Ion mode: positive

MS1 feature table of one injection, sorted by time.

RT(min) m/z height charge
6.10 156.066 1.3e5 -
6.10 164.007 1.1e5 -
6.10 107.065 8.8e4 -
6.10 120.100 7.1e4 -
6.10 85.028 6.9e4 -
6.10 156.124 6.6e4 -
6.10 112.087 6.5e4 -
6.10 229.099 6.4e4 -
6.10 180.080 5.9e4 -
6.10 152.047 5.6e4 -
6.12 90.055 3.3e5 -
6.12 74.060 1.5e5 -
6.12 334.124 1.3e5 -
6.12 649.209 9.7e4 -
6.12 358.197 8.9e4 -
6.12 102.082 7.8e4 -
6.12 271.074 7.2e4 -
6.12 222.116 7.0e4 -
6.12 691.219 6.0e4 -
6.12 708.234 5.8e4 -
6.12 342.060 4.5e4 -
6.15 321.140 2.1e5 -
6.15 540.137 1.6e5 -
6.15 311.108 1.4e5 -
6.15 103.052 6.9e4 -
6.15 256.092 4.9e4 -
6.17 84.044 4.9e5 -
6.17 558.146 3.8e5 1
6.17 204.087 2.9e5 -
6.17 142.098 2.4e5 -
6.17 529.154 2.1e5 -
6.17 612.154 1.5e5 -
6.17 327.103 1.4e5 -
6.17 589.176 1.1e5 -
6.17 203.111 1.0e5 -
6.17 151.058 9.4e4 -
6.17 168.065 5.6e4 -
6.17 150.065 5.4e4 -
6.17 249.071 5.2e4 -
6.17 183.077 4.9e4 -
6.17 349.163 4.3e4 -
6.20 151.097 7.7e4 -
6.20 320.078 7.5e4 -
6.20 499.129 6.9e4 -
6.20 228.232 6.5e4 -
6.22 485.150 5.6e4 -
6.22 394.145 5.5e4 -
6.25 102.059 1.3e5 -
6.25 341.155 7.6e4 -
6.25 275.073 5.5e4 -
6.25 275.123 5.4e4 -
6.25 235.081 5.3e4 -
6.25 337.104 5.3e4 -
6.27 244.092 9.2e4 -
6.27 437.108 5.6e4 -
6.27 136.112 5.3e4 -
6.30 531.168 9.3e4 -
6.30 557.149 7.3e4 -
6.30 483.149 7.0e4 -
6.30 112.051 6.4e4 -
6.30 118.050 5.6e4 -
6.30 167.045 4.9e4 -
6.32 484.146 2.5e5 -
6.32 515.079 1.5e5 -
6.32 497.128 7.4e4 -
6.35 331.153 1.4e5 -
6.35 336.109 5.2e4 -
6.35 155.107 5.0e4 -
6.37 101.115 6.0e4 -
6.37 477.044 4.4e4 -
6.40 438.123 1.1e5 -
6.40 509.071 5.6e4 -
6.40 347.077 5.3e4 -
6.40 462.074 4.5e4 -
6.42 412.108 2.3e5 -
6.42 410.073 1.5e5 -
6.42 497.143 6.2e4 -
6.45 498.126 3.3e5 -
6.45 587.221 2.1e5 1
6.45 113.107 1.1e5 -
6.45 569.210 8.8e4 -
6.45 586.224 7.6e4 -
6.45 326.108 6.1e4 -
6.45 193.134 4.4e4 -
6.47 434.092 9.8e4 -
6.47 383.118 6.9e4 -
6.47 163.133 5.9e4 -
6.47 208.154 5.6e4 -
6.47 118.123 4.7e4 -
6.47 177.087 4.7e4 -
6.50 90.091 1.3e5 -
6.50 319.065 7.6e4 -
6.50 394.097 6.8e4 -
6.50 99.055 6.7e4 -
6.50 423.141 5.8e4 -
6.50 83.085 4.3e4 -
6.50 139.050 4.2e4 -
6.52 481.194 8.6e4 -
6.52 75.055 5.0e4 -
6.55 146.045 2.7e5 -
6.55 180.050 9.0e4 -
6.55 229.154 6.6e4 -
6.55 721.505 5.8e4 -
6.57 128.034 6.8e4 -
6.60 221.121 7.1e4 -
6.62 202.082 3.0e5 -
6.62 191.066 1.8e5 -
6.62 134.081 7.3e4 -
6.62 173.165 6.0e4 -
6.62 242.100 5.7e4 -
6.65 175.110 2.3e5 -
6.65 245.027 2.2e5 -
6.65 157.170 6.7e4 -
6.65 417.023 6.5e4 -
6.65 121.084 4.6e4 -
6.67 172.106 9.7e4 -
6.67 240.071 8.3e4 -
6.67 348.161 7.6e4 -
6.67 291.130 6.9e4 -
6.67 160.097 4.8e4 -
6.67 201.051 4.4e4 -
6.67 304.113 4.2e4 -
6.70 125.035 1.6e5 -
6.70 214.032 1.1e5 -
6.70 236.064 8.1e4 -
6.70 150.076 6.0e4 -
6.70 198.124 4.7e4 -
6.72 195.038 5.2e5 1
6.72 231.109 5.1e5 1
6.72 190.082 2.1e5 -
6.72 232.043 1.9e5 -
6.72 174.059 1.7e5 -
6.72 347.108 1.4e5 1
6.72 209.077 1.4e5 -
6.72 400.053 1.3e5 -
6.72 230.027 1.3e5 -
6.72 276.118 8.7e4 -
6.72 420.150 8.6e4 -
6.72 311.167 7.9e4 -
6.75 159.151 9.5e4 -
6.75 283.053 6.4e4 -
6.77 267.008 3.8e5 -
6.77 234.077 2.4e5 1
6.77 293.117 1.3e5 -
6.77 290.058 1.0e5 -
6.77 211.012 7.9e4 -
6.77 329.095 6.8e4 -
6.77 311.037 6.6e4 -
6.77 282.982 6.4e4 -
6.77 412.147 4.3e4 -
6.80 401.049 5.3e5 1
6.80 290.134 1.9e5 -
6.80 163.071 1.5e5 -
6.80 423.031 1.3e5 -
6.80 511.028 8.3e4 -
6.80 332.133 5.1e4 -
6.80 261.000 4.8e4 -
6.80 218.114 4.7e4 -
6.80 478.155 4.7e4 -
6.80 247.042 4.4e4 -
6.82 249.108 2.1e5 -
6.82 296.148 1.5e5 -
6.82 406.134 5.9e4 -
6.82 310.124 5.8e4 -
6.82 159.157 5.7e4 -
6.82 246.108 5.4e4 -
6.82 279.093 4.4e4 -
6.85 466.119 2.3e5 1
6.85 455.057 2.0e5 -
6.85 281.098 8.6e4 -
6.85 115.123 7.9e4 -
6.85 287.127 5.2e4 -
6.85 454.061 5.1e4 -
6.85 430.125 4.6e4 -
6.85 524.178 4.2e4 -
6.85 117.113 4.1e4 -
6.87 367.094 1.4e5 -
6.87 339.150 1.2e5 -
6.87 288.202 1.0e5 -
6.87 244.079 9.8e4 -
6.87 162.998 9.3e4 -
6.87 534.187 9.0e4 -
6.87 528.173 8.9e4 -
6.87 471.031 8.2e4 -
6.87 510.162 8.2e4 -
6.87 118.082 4.3e4 -
6.87 159.113 4.2e4 -
6.90 293.097 2.4e5 -
6.90 428.084 2.4e5 -
6.90 176.139 2.0e5 -
6.90 194.118 1.9e5 -
6.90 113.071 1.7e5 -
6.90 162.009 1.7e5 -
6.90 191.103 1.7e5 -
6.90 161.165 1.7e5 -
6.90 410.073 1.5e5 -
6.90 349.104 1.4e5 -
6.90 166.071 1.0e5 -
6.90 103.039 9.6e4 -
6.90 515.153 7.8e4 -
